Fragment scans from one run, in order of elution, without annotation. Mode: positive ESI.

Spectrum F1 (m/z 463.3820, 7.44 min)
427.357 100
165.091 76
428.359 34
149.097 17
177.090 13
166.097 12
121.103 9
163.111 9
191.107 8
192.112 8

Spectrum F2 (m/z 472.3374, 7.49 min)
469.316 100
470.316 62
309.278 61
133.088 16
205.100 13
175.097 12
89.062 11
177.111 10
95.086 7
87.043 7

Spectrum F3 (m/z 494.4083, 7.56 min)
283.263 100
284.266 29
477.385 12
285.268 7

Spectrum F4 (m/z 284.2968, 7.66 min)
284.294 100
133.085 22
242.286 17
239.867 14
135.119 13
97.103 11
151.146 11
147.091 10
191.181 10
221.148 10

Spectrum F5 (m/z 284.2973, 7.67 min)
284.297 100
95.086 31
265.256 24
123.115 19
163.151 18
167.143 17
149.132 17
247.247 14
85.099 13
150.137 12

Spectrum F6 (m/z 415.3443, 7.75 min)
309.280 100
310.290 19
161.135 19
119.085 14
171.110 14
297.279 9
396.329 9
123.116 9
100.073 7
165.157 7

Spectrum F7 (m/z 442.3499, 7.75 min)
160.076 100
159.090 44
177.102 31
423.340 25
130.066 14
440.344 13
424.346 10
180.102 6
205.125 5
440.686 5

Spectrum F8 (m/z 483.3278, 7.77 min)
483.332 100
481.353 50
464.386 7
372.225 5
251.106 5
431.401 5
133.103 4
216.161 4
480.543 4
306.276 4

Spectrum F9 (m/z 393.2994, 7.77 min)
393.297 100
86.095 22
255.138 11
176.988 8
286.266 8
391.348 8
284.266 7
109.099 7
368.000 7
223.192 7

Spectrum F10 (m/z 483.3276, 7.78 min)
483.327 100
481.349 78
227.202 8
87.044 6
299.269 5
133.083 5
178.006 4
481.276 4
420.318 4
465.390 4

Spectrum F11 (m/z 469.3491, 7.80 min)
469.347 100
466.537 40
467.540 19
466.328 11
187.035 9
188.073 9
123.117 8
467.335 7
158.002 7
234.234 7

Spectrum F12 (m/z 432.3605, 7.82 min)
414.348 100
151.076 29
415.352 28
191.107 10
416.356 7
432.366 5
150.067 5
98.985 5

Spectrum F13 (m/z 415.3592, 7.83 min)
151.075 100
191.107 19
152.078 11
415.358 11
177.092 5

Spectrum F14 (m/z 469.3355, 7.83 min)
187.035 100
467.537 84
466.529 81
466.337 54
467.288 21
372.140 20
131.084 20
89.058 19
199.089 19
410.341 18

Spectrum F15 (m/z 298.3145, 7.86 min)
298.313 100
256.263 85
141.168 12
179.148 12
111.116 10
83.084 9
281.143 7
153.129 7
125.061 6
283.038 6

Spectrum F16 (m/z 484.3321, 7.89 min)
311.296 100
312.299 27
267.267 11
95.085 11
188.105 8
481.350 8
133.085 6
89.064 5
83.086 5
87.049 4

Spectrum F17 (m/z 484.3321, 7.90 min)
311.295 100
312.297 21
133.085 6
267.263 6
249.260 5
188.103 5
313.296 4
177.115 4

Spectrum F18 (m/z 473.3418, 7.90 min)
311.294 100
133.085 28
312.298 26
89.060 20
177.112 9
102.069 5
87.044 5

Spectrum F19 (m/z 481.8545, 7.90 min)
311.295 100
312.296 23
89.059 10
133.086 8
177.112 6
480.303 6

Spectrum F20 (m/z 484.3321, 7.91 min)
311.295 100
312.300 20
267.269 8
89.060 6
188.104 6
210.118 5

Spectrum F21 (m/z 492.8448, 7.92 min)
311.295 100
312.299 22
133.085 20
89.060 16
177.113 14

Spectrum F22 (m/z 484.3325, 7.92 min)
311.294 100
312.299 32
267.267 8
133.085 6
85.101 6
89.060 5
166.090 5
188.104 4
313.307 4
482.403 4

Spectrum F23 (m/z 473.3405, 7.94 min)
311.294 100
133.087 20
312.297 18
89.060 16
177.113 11
313.299 5

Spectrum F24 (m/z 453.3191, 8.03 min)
453.319 100
98.981 4
419.050 4
171.141 4
119.082 4
163.148 4
219.209 4
313.273 4
416.241 4
260.040 3

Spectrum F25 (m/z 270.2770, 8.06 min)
270.279 100
84.086 11
141.166 9
209.115 8
83.086 7
225.219 6
159.100 5

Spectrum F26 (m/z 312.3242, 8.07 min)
312.326 100
97.103 11
88.078 11
83.084 9
121.102 9
304.252 8
138.879 6
165.165 6
233.043 6
87.042 5

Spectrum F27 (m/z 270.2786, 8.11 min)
270.281 100
251.203 10
242.903 6
112.121 6
84.081 6
167.128 5
85.101 5

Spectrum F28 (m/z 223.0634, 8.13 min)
223.062 100
177.954 34
149.130 32
135.043 24
124.949 17
156.978 15
194.992 14
196.972 14
208.978 12
209.013 12

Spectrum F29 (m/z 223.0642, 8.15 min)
223.062 100
200.970 95
191.014 49
155.976 48
171.017 47
209.014 45
110.953 39
156.990 36
162.971 28
156.931 25

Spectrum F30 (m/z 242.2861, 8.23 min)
242.285 100
85.101 11
114.058 6
189.239 5
99.117 4
224.060 3

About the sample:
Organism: Homo sapiens
Instrument: maXis
Study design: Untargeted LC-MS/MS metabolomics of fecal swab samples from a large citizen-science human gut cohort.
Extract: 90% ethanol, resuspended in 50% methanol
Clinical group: healthy
Material: feces
Dataset: AmericanGut3K dataset
